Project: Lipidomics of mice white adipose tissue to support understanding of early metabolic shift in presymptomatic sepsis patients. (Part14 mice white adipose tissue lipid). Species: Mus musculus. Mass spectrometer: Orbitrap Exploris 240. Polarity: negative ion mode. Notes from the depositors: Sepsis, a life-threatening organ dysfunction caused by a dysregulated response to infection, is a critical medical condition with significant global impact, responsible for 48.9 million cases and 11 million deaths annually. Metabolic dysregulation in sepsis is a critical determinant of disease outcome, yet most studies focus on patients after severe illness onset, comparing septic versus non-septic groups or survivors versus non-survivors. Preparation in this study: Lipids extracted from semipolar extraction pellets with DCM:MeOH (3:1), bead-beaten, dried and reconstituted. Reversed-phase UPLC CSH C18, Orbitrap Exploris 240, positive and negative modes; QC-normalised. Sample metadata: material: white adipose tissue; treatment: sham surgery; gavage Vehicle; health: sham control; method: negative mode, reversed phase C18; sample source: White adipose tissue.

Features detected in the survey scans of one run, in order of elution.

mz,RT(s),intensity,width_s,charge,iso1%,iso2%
770.535,350,1.7e5,5,1,56,-
646.286,350,2.7e5,7,1,34,56
769.148,352,7.9e5,6,1,59,45
778.044,352,6.0e5,6,1,61,103
261.892,352,2.6e5,75,-,-,-
782.040,352,2.5e5,6,1,57,27
788.073,352,8.4e5,6,1,66,75
798.102,352,2.7e5,6,1,74,51
620.306,354,8.9e5,5,1,37,57
656.283,354,6.7e5,6,1,37,94
630.335,354,2.7e5,5,1,37,31
902.113,354,2.0e5,11,-,-,-
660.278,354,1.9e5,5,1,41,-
939.161,355,9.4e5,6,1,84,70
867.538,355,3.2e5,6,1,69,-
836.544,355,2.5e5,6,1,60,-
808.572,356,2.7e5,14,1,47,13
894.085,357,2.7e5,10,1,63,-
831.112,357,2.4e5,5,-,-,-
802.121,357,2.3e5,7,-,-,-
903.114,357,2.1e5,10,1,91,102
893.087,357,2.1e5,9,-,-,-
833.110,357,1.8e5,6,1,51,-
671.099,358,3.0e5,7,1,67,54
1487.286,358,2.9e5,5,1,119,-
815.140,358,3.2e5,5,1,75,-
749.134,358,2.5e5,6,-,-,-
876.038,358,2.3e5,6,1,80,-
341.049,358,2.3e5,31,-,-,-
928.014,358,2.0e5,6,1,82,107
686.476,360,2.1e5,7,1,40,-
808.550,361,1.9e5,4,1,69,-
668.466,362,8.8e5,10,1,41,-
954.123,362,5.2e5,6,1,83,43
953.122,362,4.7e5,7,-,-,-
883.534,362,3.7e5,8,1,59,18
299.002,362,2.8e5,74,-,-,-
207.976,362,1.6e5,69,-,-,-
572.207,362,1.7e5,5,-,-,-
874.100,363,6.6e5,5,1,89,53
